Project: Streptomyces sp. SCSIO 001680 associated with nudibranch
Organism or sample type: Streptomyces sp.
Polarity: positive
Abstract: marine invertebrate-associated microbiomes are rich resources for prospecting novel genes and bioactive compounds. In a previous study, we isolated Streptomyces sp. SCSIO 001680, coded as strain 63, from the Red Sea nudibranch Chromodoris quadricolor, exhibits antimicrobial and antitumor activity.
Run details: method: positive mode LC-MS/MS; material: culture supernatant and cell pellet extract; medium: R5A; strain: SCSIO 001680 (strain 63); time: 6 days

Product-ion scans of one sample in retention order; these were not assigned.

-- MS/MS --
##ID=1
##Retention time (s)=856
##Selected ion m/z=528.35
m/z	Rel. Int. %
93.16	4
105.15	6
119.16	4
131.15	4
144.14	11
157.16	4
160.13	4
172.13	100
186.14	18
200.15	4
212.15	7
214.16	6
226.16	8
240.17	3
252.17	6
278.18	4
492.33	5
510.34	13
528.35	20

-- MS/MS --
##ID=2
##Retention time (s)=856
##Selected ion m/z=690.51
m/z	Rel. Int. %
69.17	4
81.16	11
95.17	19
97.18	10
107.16	4
109.18	14
111.19	5
121.17	6
123.19	5
125.20	3
135.18	7
137.20	6
149.19	4
179.15	3
233.26	3
263.19	5
268.29	9
299.28	6
331.21	4
549.49	100
690.50	32

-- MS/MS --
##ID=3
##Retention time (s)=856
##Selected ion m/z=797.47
m/z	Rel. Int. %
99.13	22
109.14	26
123.15	28
125.16	27
137.12	62
139.14	21
149.15	20
151.13	18
153.11	22
161.19	21
163.13	17
179.15	24
233.19	17
277.21	100
331.21	35
347.24	16
363.23	23
407.22	29
639.39	17
671.41	16
735.47	32
797.46	41

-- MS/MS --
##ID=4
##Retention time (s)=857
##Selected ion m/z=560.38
m/z	Rel. Int. %
81.16	8
91.14	8
93.15	11
95.17	6
105.15	14
107.16	8
119.16	12
121.17	5
130.13	20
132.15	17
134.12	30
143.15	7
145.16	10
158.12	10
159.17	6
162.15	19
170.15	5
171.17	5
185.18	5
190.13	5
542.37	5
560.38	100

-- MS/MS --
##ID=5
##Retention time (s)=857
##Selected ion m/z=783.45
m/z	Rel. Int. %
99.13	15
107.16	12
109.14	23
123.15	25
125.16	14
137.12	65
139.14	23
149.15	20
151.13	17
153.11	19
179.15	27
263.19	100
331.21	38
363.23	18
375.19	11
407.22	25
593.35	15
625.37	19
657.40	16
689.42	14
721.45	27
783.45	27

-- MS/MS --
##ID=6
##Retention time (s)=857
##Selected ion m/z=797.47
m/z	Rel. Int. %
99.13	21
109.14	25
123.15	26
125.16	27
137.12	57
139.14	20
149.15	18
151.13	16
153.11	24
161.19	20
163.13	19
179.15	25
233.19	16
277.21	100
331.21	35
347.24	16
363.23	23
407.22	29
639.39	15
671.41	16
735.46	27
797.46	36

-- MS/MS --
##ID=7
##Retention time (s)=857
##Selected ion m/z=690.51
m/z	Rel. Int. %
69.17	5
81.16	10
83.18	9
85.19	4
95.17	22
97.18	8
109.18	13
111.19	6
121.17	6
123.19	7
135.18	6
137.20	5
263.19	4
268.29	10
299.28	5
325.29	4
549.49	100
690.51	32

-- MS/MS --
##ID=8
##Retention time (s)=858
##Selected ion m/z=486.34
m/z	Rel. Int. %
81.16	6
91.14	7
93.16	7
95.17	7
105.15	10
107.16	6
119.16	7
130.13	100
133.17	7
144.14	7
157.16	4
159.17	4
170.15	4
182.14	4
184.16	8
194.14	4
196.16	6
236.18	5
280.20	5
450.32	8
468.33	21
486.34	20

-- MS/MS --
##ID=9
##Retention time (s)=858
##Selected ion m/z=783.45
m/z	Rel. Int. %
99.13	14
109.14	24
123.15	23
125.16	13
137.12	60
139.14	20
149.15	18
151.13	14
153.11	15
179.15	22
263.19	100
319.21	11
331.21	36
333.22	10
363.23	17
407.22	23
593.35	14
625.37	17
657.40	15
689.42	14
721.45	25
783.45	27

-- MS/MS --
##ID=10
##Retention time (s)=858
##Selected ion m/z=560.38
m/z	Rel. Int. %
81.16	9
93.15	14
95.17	8
105.15	16
107.16	12
119.16	16
121.17	6
130.13	26
132.15	21
134.12	39
143.15	8
145.16	14
148.14	6
158.12	12
159.17	8
162.15	24
171.17	6
185.18	6
190.13	6
199.19	5
542.37	5
560.38	100

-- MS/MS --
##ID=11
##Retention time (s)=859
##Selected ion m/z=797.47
m/z	Rel. Int. %
99.13	18
109.14	24
123.15	24
125.16	23
137.12	66
139.14	23
151.13	19
153.11	19
161.19	17
179.16	21
263.19	16
277.21	100
331.21	37
363.23	19
407.22	28
607.37	13
639.39	17
671.42	16
703.44	14
735.46	29
765.44	12
797.47	37

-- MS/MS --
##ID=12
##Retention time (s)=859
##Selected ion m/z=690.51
m/z	Rel. Int. %
69.17	4
81.16	12
85.19	4
95.17	20
97.18	9
109.18	14
111.19	6
123.19	7
135.18	8
137.20	5
151.21	3
268.29	10
299.28	6
325.29	4
549.49	100
690.50	29

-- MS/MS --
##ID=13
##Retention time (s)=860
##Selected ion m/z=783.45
m/z	Rel. Int. %
99.13	17
107.16	11
109.14	26
123.15	27
125.16	16
137.12	63
139.14	23
149.15	19
151.13	15
153.11	17
179.15	25
263.19	100
319.21	11
331.21	37
363.23	19
407.22	23
593.35	14
625.37	18
657.40	15
689.42	14
721.45	28
783.45	30

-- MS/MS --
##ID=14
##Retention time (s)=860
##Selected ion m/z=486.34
m/z	Rel. Int. %
79.15	6
93.15	7
95.17	6
105.15	9
107.16	5
119.16	6
130.13	100
133.17	7
144.14	8
157.16	4
170.15	5
180.13	4
184.16	7
196.16	6
236.18	5
450.32	8
468.33	16
486.34	17

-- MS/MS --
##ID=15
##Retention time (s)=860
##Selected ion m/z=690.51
m/z	Rel. Int. %
69.17	3
81.16	12
85.19	4
95.17	20
97.18	9
109.18	14
111.19	7
121.17	6
123.19	8
135.18	6
137.20	6
151.21	4
268.29	11
299.28	7
549.49	100
690.50	31

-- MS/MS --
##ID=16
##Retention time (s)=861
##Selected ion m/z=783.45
m/z	Rel. Int. %
99.12	15
109.18	23
123.15	25
125.16	15
135.14	10
137.12	64
139.14	23
149.15	21
151.13	14
153.11	18
179.15	27
263.19	100
331.21	35
363.23	18
375.19	10
407.22	22
593.35	13
625.37	16
657.40	15
689.42	12
721.45	24
783.45	28

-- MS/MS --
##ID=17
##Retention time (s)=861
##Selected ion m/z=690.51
m/z	Rel. Int. %
69.17	4
81.16	12
83.18	9
95.17	22
97.18	10
107.16	3
109.18	14
111.19	8
123.19	8
125.20	3
135.18	6
137.20	7
149.19	4
268.29	11
299.28	6
325.29	4
549.49	100
690.50	32

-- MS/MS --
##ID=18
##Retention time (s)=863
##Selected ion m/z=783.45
m/z	Rel. Int. %
99.13	18
109.14	24
123.15	29
125.16	17
135.14	12
137.12	62
139.14	21
149.15	20
151.13	14
153.11	20
179.15	24
247.16	11
263.19	100
331.21	34
363.23	17
407.22	23
593.35	16
625.37	17
657.40	17
689.42	14
721.45	29
783.45	30

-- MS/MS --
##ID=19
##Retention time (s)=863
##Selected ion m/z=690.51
m/z	Rel. Int. %
69.17	4
81.16	12
83.18	9
85.19	5
95.17	20
97.18	7
109.18	12
111.19	7
121.17	7
123.19	6
135.18	7
137.20	5
149.19	4
151.20	3
268.29	11
299.28	6
325.29	4
549.49	100
690.50	30

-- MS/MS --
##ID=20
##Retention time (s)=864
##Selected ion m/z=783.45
m/z	Rel. Int. %
99.13	18
109.18	22
123.15	28
125.16	15
135.14	10
137.12	60
139.14	20
149.15	19
151.13	15
153.11	18
179.15	28
263.19	100
331.21	35
363.23	17
375.19	11
407.22	21
593.35	14
625.37	15
657.40	15
689.42	14
721.45	28
783.45	28

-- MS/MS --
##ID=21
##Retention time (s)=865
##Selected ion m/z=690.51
m/z	Rel. Int. %
69.17	5
81.16	12
83.18	10
85.19	5
95.17	19
97.18	11
109.18	14
111.19	5
121.17	6
123.19	8
135.18	7
137.20	5
149.19	4
268.29	10
299.28	5
325.29	4
549.49	100
690.50	32

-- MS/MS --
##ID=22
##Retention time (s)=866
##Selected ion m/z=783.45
m/z	Rel. Int. %
99.13	16
109.18	25
123.15	29
125.16	19
135.14	12
137.12	73
139.14	27
149.15	22
151.13	17
153.11	22
179.16	31
263.19	100
331.21	32
333.22	12
363.23	16
407.22	21
593.35	15
625.37	19
657.40	15
689.42	14
721.45	28
783.45	33

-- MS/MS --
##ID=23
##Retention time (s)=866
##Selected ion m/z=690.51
m/z	Rel. Int. %
69.17	3
71.19	3
81.16	11
83.18	10
85.19	4
95.17	21
97.18	9
109.18	13
121.17	6
123.19	7
135.18	6
149.19	3
151.21	4
233.26	3
268.29	11
299.28	5
325.29	4
549.49	100
690.50	30

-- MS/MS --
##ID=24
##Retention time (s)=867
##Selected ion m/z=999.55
m/z	Rel. Int. %
521.31	6
877.52	10
905.52	8
919.53	4
937.54	100
967.52	6
996.59	38
999.54	51

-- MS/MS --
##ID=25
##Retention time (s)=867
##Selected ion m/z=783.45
m/z	Rel. Int. %
99.13	21
109.14	28
123.15	30
125.16	16
137.12	75
139.14	30
149.15	22
151.13	19
153.11	18
179.15	35
191.15	12
263.19	100
331.21	38
363.23	16
375.19	13
407.22	22
593.35	14
625.37	17
657.40	17
689.42	12
721.45	31
783.45	35

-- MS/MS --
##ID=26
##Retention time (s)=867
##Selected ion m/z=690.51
m/z	Rel. Int. %
69.17	4
81.16	11
85.19	5
95.17	21
97.18	11
109.18	14
111.19	7
123.19	7
135.18	8
137.20	7
149.19	4
233.26	4
268.29	10
299.28	7
325.29	5
549.49	100
690.50	30

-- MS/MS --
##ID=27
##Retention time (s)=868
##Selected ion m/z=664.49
m/z	Rel. Int. %
81.16	14
95.17	20
109.18	17
254.28	6
268.29	5
523.47	100
664.49	30

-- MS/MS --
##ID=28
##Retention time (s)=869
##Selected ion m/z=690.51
m/z	Rel. Int. %
69.17	4
81.16	10
83.18	10
85.19	5
95.17	20
97.18	9
109.18	12
111.19	7
123.19	8
135.18	7
137.20	5
149.19	4
268.29	10
299.28	7
325.29	4
549.49	100
690.50	31

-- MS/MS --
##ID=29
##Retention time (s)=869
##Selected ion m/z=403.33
m/z	Rel. Int. %
81.16	25
95.17	48
99.13	39
107.16	35
109.18	37
111.15	10
121.17	32
123.15	10
125.16	36
135.18	33
147.18	19
161.19	12
163.20	7
175.20	7
187.19	9
203.22	6
257.26	5
313.27	20
403.33	100

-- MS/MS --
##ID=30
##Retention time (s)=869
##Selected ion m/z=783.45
m/z	Rel. Int. %
99.13	19
109.14	26
111.15	11
123.15	29
125.16	15
137.12	68
139.14	21
149.15	20
153.11	16
179.15	27
193.17	11
263.19	100
319.21	11
331.21	28
363.23	14
407.22	20
593.35	13
625.37	16
657.40	14
689.42	11
721.45	27
783.45	31

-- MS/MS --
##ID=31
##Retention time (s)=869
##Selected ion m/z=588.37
m/z	Rel. Int. %
156.14	13
182.14	7
196.15	22
210.17	16
212.15	27
226.16	8
496.32	5
524.32	14
556.34	13
588.37	100

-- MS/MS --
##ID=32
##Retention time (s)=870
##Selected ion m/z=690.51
m/z	Rel. Int. %
69.17	5
81.16	14
83.18	11
85.19	5
95.17	25
97.18	11
107.16	3
109.18	14
111.19	8
121.17	8
123.19	8
135.18	8
137.20	6
149.19	4
151.21	4
233.26	4
268.29	11
294.30	3
299.28	6
325.29	4
549.49	100
690.50	29

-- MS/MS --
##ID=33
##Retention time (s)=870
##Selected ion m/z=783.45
m/z	Rel. Int. %
99.13	19
109.14	27
123.15	25
125.16	14
135.14	14
137.12	66
139.14	22
149.15	21
151.13	13
153.11	19
179.15	28
245.18	10
263.19	100
331.21	33
363.23	16
407.22	21
593.35	13
625.37	16
657.40	13
689.42	14
721.45	26
783.45	29

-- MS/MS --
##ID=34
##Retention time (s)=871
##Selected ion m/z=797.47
m/z	Rel. Int. %
99.13	17
109.14	27
123.15	19
125.16	18
137.12	69
139.14	27
149.15	33
151.13	24
153.11	22
193.17	32
263.19	100
277.21	20
319.21	14
345.22	33
377.25	17
421.23	22
607.36	16
639.39	19
671.41	18
703.44	19
735.46	44
797.46	39

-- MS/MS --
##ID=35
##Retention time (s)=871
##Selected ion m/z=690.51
m/z	Rel. Int. %
69.17	4
81.16	10
83.18	10
85.19	6
95.17	21
97.18	9
109.18	14
111.19	6
121.17	6
123.19	7
135.18	6
137.20	6
149.19	4
268.29	10
299.28	6
325.29	4
549.49	100
690.50	31

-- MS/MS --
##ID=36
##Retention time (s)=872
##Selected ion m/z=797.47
m/z	Rel. Int. %
99.13	16
109.14	30
113.13	17
123.15	16
125.16	19
137.12	66
139.14	24
149.15	33
151.13	21
153.11	20
193.17	28
263.19	100
277.21	18
345.22	36
377.24	18
421.23	25
607.36	16
639.39	20
671.41	19
703.44	18
735.46	36
797.46	36

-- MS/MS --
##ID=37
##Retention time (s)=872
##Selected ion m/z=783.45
m/z	Rel. Int. %
99.13	17
109.14	23
123.15	23
125.16	13
137.12	64
139.14	22
149.15	20
151.13	15
153.11	19
179.15	26
193.17	12
263.19	100
319.21	10
331.21	31
363.23	16
407.22	19
593.35	12
625.37	16
657.40	14
689.42	12
721.45	26
783.45	27

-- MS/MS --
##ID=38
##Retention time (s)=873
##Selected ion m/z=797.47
m/z	Rel. Int. %
109.14	26
113.13	16
123.15	16
125.16	16
137.12	64
139.14	22
149.15	29
151.13	18
153.11	20
193.17	28
263.19	100
277.21	14
319.21	15
345.22	35
377.25	19
421.23	26
607.36	16
639.39	19
671.41	17
703.44	16
735.46	29
797.46	32

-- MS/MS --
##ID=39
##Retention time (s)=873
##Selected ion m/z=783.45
m/z	Rel. Int. %
99.13	15
109.14	21
123.15	23
125.16	14
137.12	62
139.14	20
149.15	18
151.13	14
153.11	17
179.15	25
263.19	100
319.21	11
331.21	38
363.23	20
375.19	11
407.22	26
593.35	14
625.37	18
657.40	17
689.42	14
721.45	28
783.45	32

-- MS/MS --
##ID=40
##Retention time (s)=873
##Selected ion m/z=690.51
m/z	Rel. Int. %
69.17	5
81.16	13
95.17	23
97.18	12
107.16	5
109.18	16
121.17	8
123.19	8
135.18	8
137.20	7
151.21	4
179.15	3
233.26	4
268.29	11
299.28	5
331.21	4
549.49	100
690.50	31

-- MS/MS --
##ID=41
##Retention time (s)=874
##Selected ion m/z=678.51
m/z	Rel. Int. %
81.16	11
95.17	26
109.18	19
123.19	13
137.20	7
268.29	12
299.28	5
333.23	10
537.49	100
678.50	29

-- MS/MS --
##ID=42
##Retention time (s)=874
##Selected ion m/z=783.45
m/z	Rel. Int. %
99.13	17
109.14	24
123.15	27
125.16	14
137.12	66
139.14	22
149.15	20
151.13	16
153.11	20
179.16	27
263.19	100
331.21	37
333.22	12
363.23	18
375.19	12
407.22	24
593.35	14
625.37	18
657.40	18
689.42	14
721.45	26
783.45	27

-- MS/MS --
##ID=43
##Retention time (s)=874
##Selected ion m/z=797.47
m/z	Rel. Int. %
109.14	24
113.13	17
123.15	16
125.16	15
137.12	59
139.14	22
149.15	26
151.13	23
153.11	19
193.17	28
263.19	100
277.21	13
319.21	16
345.22	38
377.25	18
421.23	24
607.36	15
639.39	17
671.41	17
703.44	16
735.47	30
797.46	31

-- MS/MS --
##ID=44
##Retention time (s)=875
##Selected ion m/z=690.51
m/z	Rel. Int. %
71.19	3
81.16	12
83.18	8
95.17	21
97.18	9
107.16	3
109.18	15
121.17	7
123.19	7
125.20	3
135.18	8
137.20	6
151.21	4
268.29	10
299.28	5
549.49	100
690.51	32

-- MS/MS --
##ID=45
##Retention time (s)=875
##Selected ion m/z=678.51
m/z	Rel. Int. %
81.16	11
95.17	23
97.18	10
109.18	17
123.19	10
137.20	7
268.29	10
299.28	4
313.30	5
537.49	100
678.50	33

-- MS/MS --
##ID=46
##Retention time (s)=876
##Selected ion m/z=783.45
m/z	Rel. Int. %
99.13	14
109.14	24
123.15	23
125.16	15
137.12	68
139.14	21
149.15	18
151.13	14
153.11	18
179.16	25
263.19	100
331.21	35
333.22	12
363.23	19
375.19	12
407.22	23
593.35	14
625.37	18
657.40	16
689.42	13
721.45	28
783.45	30

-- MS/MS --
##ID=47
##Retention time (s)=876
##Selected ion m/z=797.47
m/z	Rel. Int. %
109.18	29
113.13	19
123.15	33
125.16	19
137.12	58
139.14	25
149.15	26
151.13	37
153.11	18
179.15	20
193.17	28
263.19	100
277.21	20
345.22	40
377.25	23
421.23	24
607.36	18
639.39	22
671.41	22
703.44	17
735.46	32
797.47	35

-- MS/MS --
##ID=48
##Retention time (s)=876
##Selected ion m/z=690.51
m/z	Rel. Int. %
69.17	4
81.16	11
85.19	4
95.17	20
97.18	7
109.18	13
111.19	6
121.17	7
123.19	7
135.18	7
137.20	5
151.21	4
233.26	3
268.29	11
299.28	5
325.29	5
549.49	100
690.51	30

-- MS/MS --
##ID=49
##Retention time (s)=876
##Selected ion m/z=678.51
m/z	Rel. Int. %
81.16	10
95.17	20
97.18	9
109.18	16
111.19	7
123.19	11
137.20	6
268.29	8
299.28	4
537.49	100
678.51	29

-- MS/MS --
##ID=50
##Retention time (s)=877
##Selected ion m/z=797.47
m/z	Rel. Int. %
99.13	23
109.14	28
123.15	32
137.12	62
139.14	23
149.15	26
151.13	39
153.11	20
179.16	23
193.17	27
263.19	100
277.21	41
333.22	19
345.22	41
377.25	21
421.23	26
607.36	19
639.39	24
671.42	22
703.44	21
735.47	35
797.46	39

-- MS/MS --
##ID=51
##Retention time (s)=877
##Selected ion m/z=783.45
m/z	Rel. Int. %
99.13	15
109.18	26
123.15	31
125.16	15
135.14	12
137.12	70
139.14	24
149.15	20
151.13	19
153.11	21
179.15	28
193.17	11
263.19	100
331.21	31
363.23	17
407.22	20
593.35	12
625.37	17
657.39	16
689.42	13
721.45	32
783.45	33

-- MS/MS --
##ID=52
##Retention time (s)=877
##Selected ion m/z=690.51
m/z	Rel. Int. %
69.17	4
81.16	10
85.19	5
95.17	19
97.18	8
109.18	12
121.17	7
123.19	8
135.18	7
233.26	3
268.29	11
299.28	6
325.29	4
549.49	100
690.50	28

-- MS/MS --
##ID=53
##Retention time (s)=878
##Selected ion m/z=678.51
m/z	Rel. Int. %
81.16	10
95.17	19
97.18	9
109.18	15
123.19	11
137.20	6
268.29	9
299.28	4
537.49	100
678.50	26

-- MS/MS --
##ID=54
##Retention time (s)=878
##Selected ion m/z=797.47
m/z	Rel. Int. %
99.13	26
109.14	38
123.15	30
137.12	81
139.14	31
149.15	26
151.13	34
153.11	26
163.13	23
193.17	36
263.19	100
277.21	41
333.22	23
345.22	39
377.25	21
421.23	31
607.36	21
639.39	25
671.41	25
703.44	22
735.46	36
797.46	42

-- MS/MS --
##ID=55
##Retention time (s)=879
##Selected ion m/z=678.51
m/z	Rel. Int. %
83.18	9
95.17	21
97.18	10
109.18	16
111.19	6
123.19	10
137.20	6
151.21	3
268.29	8
299.28	5
313.29	4
537.49	100
678.50	26

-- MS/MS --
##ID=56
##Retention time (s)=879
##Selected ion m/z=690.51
m/z	Rel. Int. %
69.17	4
83.18	11
85.19	5
95.17	19
97.18	11
109.18	12
123.19	9
135.18	7
151.21	4
233.26	3
268.29	9
299.28	5
549.49	100
690.50	33

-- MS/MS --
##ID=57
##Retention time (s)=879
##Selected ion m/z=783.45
m/z	Rel. Int. %
99.13	18
109.14	32
123.15	29
125.16	16
133.17	12
137.12	59
139.14	16
149.15	24
153.11	13
179.15	32
183.11	11
263.19	100
331.21	27
333.22	13
363.23	17
407.22	18
593.35	13
625.37	17
657.40	18
689.42	15
721.45	29
783.45	29

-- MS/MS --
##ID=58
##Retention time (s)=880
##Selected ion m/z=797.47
m/z	Rel. Int. %
99.13	30
109.14	38
123.15	27
137.12	80
139.14	30
147.18	19
149.15	27
151.13	35
153.11	28
163.13	26
193.17	39
263.19	100
277.21	32
333.22	23
345.22	38
421.23	29
639.39	23
671.41	21
703.44	21
735.46	32
765.44	20
797.46	39

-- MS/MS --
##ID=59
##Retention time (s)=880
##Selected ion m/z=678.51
m/z	Rel. Int. %
81.16	9
83.18	9
95.17	22
97.18	10
109.18	15
111.19	6
123.19	11
137.20	7
151.21	3
268.29	9
299.28	5
313.29	4
537.49	100
678.50	28

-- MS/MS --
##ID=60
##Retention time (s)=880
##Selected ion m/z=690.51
m/z	Rel. Int. %
69.17	4
81.16	13
95.17	23
97.18	8
109.18	14
121.17	7
123.19	7
135.18	7
137.19	6
149.19	5
233.26	4
268.29	11
299.28	6
549.49	100
690.50	30

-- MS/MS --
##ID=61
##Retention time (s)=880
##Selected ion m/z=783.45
m/z	Rel. Int. %
99.13	19
109.14	28
123.15	29
125.16	13
137.12	66
139.14	20
149.15	16
151.13	14
153.11	15
179.15	22
193.17	14
263.19	100
331.21	36
363.23	20
375.19	11
407.22	21
593.35	15
625.37	18
657.40	14
689.42	12
721.45	24
783.45	33

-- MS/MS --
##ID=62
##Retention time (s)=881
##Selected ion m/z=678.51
m/z	Rel. Int. %
71.18	7
81.16	12
83.18	10
85.19	9
95.17	23
97.18	10
109.18	16
111.19	7
123.19	11
137.20	8
151.21	3
268.29	9
299.28	5
313.29	5
537.49	100
678.50	26

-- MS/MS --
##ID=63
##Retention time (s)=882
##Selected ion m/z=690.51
m/z	Rel. Int. %
69.17	4
71.18	4
81.16	12
93.16	4
95.17	21
97.18	9
109.18	18
111.19	6
121.17	8
123.19	7
135.18	10
137.20	5
149.19	4
151.21	3
161.19	6
179.16	11
268.29	9
299.28	6
331.21	15
549.49	100
595.36	5
690.51	32
